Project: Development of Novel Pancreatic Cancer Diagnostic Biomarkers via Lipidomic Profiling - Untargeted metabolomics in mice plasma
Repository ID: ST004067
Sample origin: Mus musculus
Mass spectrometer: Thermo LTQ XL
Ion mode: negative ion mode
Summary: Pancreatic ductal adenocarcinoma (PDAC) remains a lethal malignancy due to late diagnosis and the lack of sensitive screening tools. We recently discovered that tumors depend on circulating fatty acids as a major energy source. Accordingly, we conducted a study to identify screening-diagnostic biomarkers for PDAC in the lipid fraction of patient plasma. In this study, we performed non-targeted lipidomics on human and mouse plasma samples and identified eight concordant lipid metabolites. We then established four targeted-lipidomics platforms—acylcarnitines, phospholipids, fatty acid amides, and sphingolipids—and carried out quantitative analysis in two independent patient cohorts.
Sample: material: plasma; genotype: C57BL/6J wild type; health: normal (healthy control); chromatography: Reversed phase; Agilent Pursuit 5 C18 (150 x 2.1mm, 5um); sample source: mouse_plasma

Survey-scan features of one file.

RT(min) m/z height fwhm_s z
5.51 403.3 1.3e6 5 1
5.51 439.3 4.8e5 5 -
5.54 487.3 2.0e5 7 -
5.54 370.3 1.7e5 4 -
5.56 352.3 3.0e5 7 -
5.57 386.3 2.3e5 4 -
5.57 521.3 1.1e5 3 -
5.57 342.3 9.7e4 2 -
5.59 449.3 9.2e5 4 1
5.64 445.3 5.3e6 4 1
5.64 481.3 1.8e5 4 -
5.64 369.3 1.3e5 11 -
5.64 397.4 1.3e5 23 -
5.64 411.4 1.2e5 29 -
5.64 425.4 9.8e4 24 -
5.64 77.2 8.4e4 4 -
5.67 383.4 1.3e5 23 -
5.69 433.3 6.1e5 5 1
5.69 115.3 1.0e5 7 -
5.69 402.3 1.0e5 3 -
5.69 469.3 9.1e4 2 -
5.69 285.2 7.0e4 37 -
5.76 352.3 1.1e6 5 1
5.76 355.3 8.6e4 16 -
5.76 439.4 8.0e4 25 -
5.76 299.3 7.9e4 34 -
5.76 327.3 6.0e4 11 -
5.77 487.3 6.0e5 5 1
5.77 271.2 5.9e4 5 -
5.80 115.3 8.7e4 11 -
5.81 338.3 1.2e6 4 1
5.81 473.3 6.7e5 4 1
5.81 531.4 8.3e4 2 -
5.81 257.2 5.6e4 35 -
5.82 396.3 7.0e4 3 -
5.84 250.1 5.5e4 6 -
5.93 271.2 4.8e4 18 -
5.94 169.0 9.1e4 82 -
5.95 729.6 2.5e5 5 1
5.95 719.6 2.0e5 6 1
5.95 398.3 1.5e5 5 -
5.95 778.6 9.9e4 5 -
5.95 533.3 7.0e4 3 -
5.95 139.0 5.7e4 18 -
5.96 699.6 8.9e4 5 -
5.99 709.6 6.5e4 4 -
5.99 93.4 5.0e4 5 -
6.01 115.3 6.9e4 22 -
6.01 173.1 6.0e4 2 -
6.04 366.3 2.5e5 6 1
6.04 501.3 1.9e5 6 1
6.05 249.0 5.6e4 16 -
6.06 414.3 2.6e5 5 1
6.06 113.0 2.0e5 33 -
6.06 370.3 9.9e4 4 -
6.08 653.6 2.6e5 6 1
6.08 643.6 2.0e5 6 1
6.14 515.4 3.2e5 6 -
6.14 533.3 1.4e5 5 -
6.14 447.3 5.6e4 2 -
6.14 425.4 4.3e4 6 -
6.15 380.4 5.0e5 6 1
6.15 398.3 2.5e5 5 1
6.17 745.5 1.1e5 6 -
6.17 516.4 1.1e5 6 -
6.17 173.1 5.8e4 22 -
6.18 414.3 2.6e5 5 1
6.18 549.3 1.6e5 5 1
6.18 370.3 9.0e4 5 -
6.19 243.2 4.2e4 16 -
6.26 332.3 3.9e4 9 -
6.26 157.0 3.3e4 7 -
6.26 327.3 3.0e4 8 -
6.28 366.3 2.1e5 5 1
6.28 501.3 1.7e5 5 1
6.28 467.3 1.0e5 16 -
6.30 473.4 5.3e4 4 -
6.33 760.6 5.0e4 4 -
6.33 187.1 3.9e4 5 -
6.33 425.4 3.3e4 4 -
6.43 380.4 1.2e6 5 1
6.43 515.4 7.2e5 6 1
6.44 336.4 3.1e4 3 -
6.47 744.6 1.5e5 6 1
6.47 800.5 7.4e4 7 1
6.47 115.3 6.1e4 17 -
6.47 77.2 4.5e4 15 -
6.47 93.4 4.1e4 29 -
6.50 115.3 5.3e4 7 -
6.51 229.0 2.7e4 45 -
6.55 850.6 3.7e4 6 -
6.59 243.2 2.5e4 9 -
6.60 173.0 2.5e5 41 -
6.60 257.2 2.7e4 11 -
6.60 138.0 2.6e4 9 -
6.60 239.1 2.5e4 44 -
6.60 229.2 2.5e4 7 -
6.60 271.2 2.4e4 9 -
6.60 285.2 2.4e4 14 -
6.61 115.3 4.2e4 10 -
6.61 669.6 2.2e4 16 -
6.62 77.2 2.8e4 8 -
6.64 250.1 7.0e4 78 -
6.65 826.6 5.8e4 7 1
6.68 193.0 3.7e4 17 -
6.69 160.9 3.3e4 20 -
6.71 115.3 3.9e4 7 -
6.74 747.6 1.4e5 6 1
6.80 115.3 2.8e4 9 -
6.81 138.0 2.0e4 5 -
6.84 850.6 5.7e4 8 1
6.85 513.3 2.7e4 5 -
6.87 103.0 1.6e5 40 -
6.87 187.0 1.2e5 12 -
6.87 175.0 9.2e4 19 -
6.87 762.5 6.3e4 6 1
6.87 207.0 3.6e4 11 -
6.92 356.3 2.9e4 5 -
6.93 582.5 8.9e4 6 1
6.93 171.0 1.5e4 19 -
6.95 826.6 6.8e4 8 1
6.98 451.3 1.4e4 6 -
7.01 738.5 2.8e4 6 -
7.14 802.6 8.4e4 11 1
7.14 764.5 1.6e4 5 -
7.15 714.5 1.9e4 5 -
7.24 828.6 4.9e4 7 -
7.25 187.0 1.4e5 5 -
7.26 175.0 1.3e5 6 -
7.26 207.0 4.5e4 4 -
7.27 243.2 2.6e4 7 -
7.28 193.0 7.4e4 4 -
7.29 173.0 4.5e5 8 -
7.29 160.9 8.3e4 4 -
7.29 746.5 6.3e4 7 -
7.29 138.0 5.0e4 4 -
7.34 495.3 6.9e5 7 1
7.34 772.5 1.6e5 5 -
7.34 313.3 1.5e5 10 -
7.34 411.4 1.4e5 6 -
7.34 77.2 1.4e5 10 -
7.34 229.2 8.8e4 7 -
7.35 469.3 8.7e5 7 1
7.35 113.0 2.2e5 7 -
7.35 299.3 1.7e5 10 -
7.35 285.2 1.6e5 9 -
7.35 327.3 1.4e5 10 -
7.35 271.2 1.3e5 10 -
7.35 341.3 1.3e5 10 -
7.35 257.2 1.3e5 10 -
7.35 243.2 1.3e5 10 -
7.35 439.4 1.2e5 10 -
7.35 355.3 1.1e5 10 -
7.35 369.3 1.1e5 6 -
7.35 453.4 1.1e5 10 -
7.35 383.4 1.0e5 6 -
7.39 722.5 7.2e5 6 1
7.39 115.3 1.9e5 9 -
7.39 303.2 9.9e4 2 -
7.40 115.3 1.9e5 5 -
7.40 145.9 1.6e5 9 -
7.41 521.3 1.7e5 10 -
7.41 515.4 1.7e5 5 -
7.41 93.4 1.3e5 10 -
7.41 115.3 1.1e5 4 -
7.41 425.4 9.7e4 3 -
7.42 748.5 1.7e5 5 -
7.44 229.2 6.8e4 3 -
7.59 816.6 3.4e4 5 -
7.63 255.2 1.9e4 3 -
7.65 778.6 4.4e4 5 -
7.69 878.6 1.7e4 4 -
7.76 804.6 7.9e4 10 1
7.86 103.0 1.8e5 32 -
7.86 115.3 3.0e4 18 -
7.86 610.5 2.4e4 5 -
7.86 77.2 2.1e4 13 -
7.87 855.6 2.8e4 9 -
7.92 854.6 5.7e4 9 -
7.92 572.4 2.2e4 5 -
7.94 766.5 3.5e4 7 1
7.98 138.0 2.2e4 23 -
7.98 193.0 1.7e4 4 -
8.15 187.0 1.4e5 36 -
8.15 207.0 4.1e4 8 -
8.15 153.0 2.1e4 30 -
8.15 742.5 1.6e4 5 -
8.16 175.0 1.1e5 8 -
8.18 145.0 2.1e4 6 -
8.19 830.6 9.4e4 17 1
8.20 160.9 3.8e4 12 -
8.20 193.0 3.6e4 8 -
8.23 360.3 3.0e4 9 -
8.23 201.0 2.5e4 6 -
8.24 495.3 7.8e4 12 1
8.24 115.3 3.7e4 18 -
8.29 145.1 2.2e4 11 -
8.29 199.0 2.1e4 5 -
8.32 249.0 2.2e4 3 -
8.35 271.2 2.4e4 12 -
